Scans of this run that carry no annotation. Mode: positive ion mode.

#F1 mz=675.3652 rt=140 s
- Intense, over 30%: 86.097; 101.071; 121.084; 195.085; 217.134; 244.131; 321.178; 403.268; 546.324

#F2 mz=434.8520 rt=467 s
- Intense, over 30%: 90.977; 220.935
- Moderate, 5 to 30%: 288.922
- Faint, up to 5%: 220.913

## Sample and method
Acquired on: Q Exactive
Preparation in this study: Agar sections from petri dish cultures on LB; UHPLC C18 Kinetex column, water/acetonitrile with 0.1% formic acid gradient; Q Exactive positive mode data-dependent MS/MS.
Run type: medium control
Medium: LB agar
Study: Pseud Bac timecourse 2
Repository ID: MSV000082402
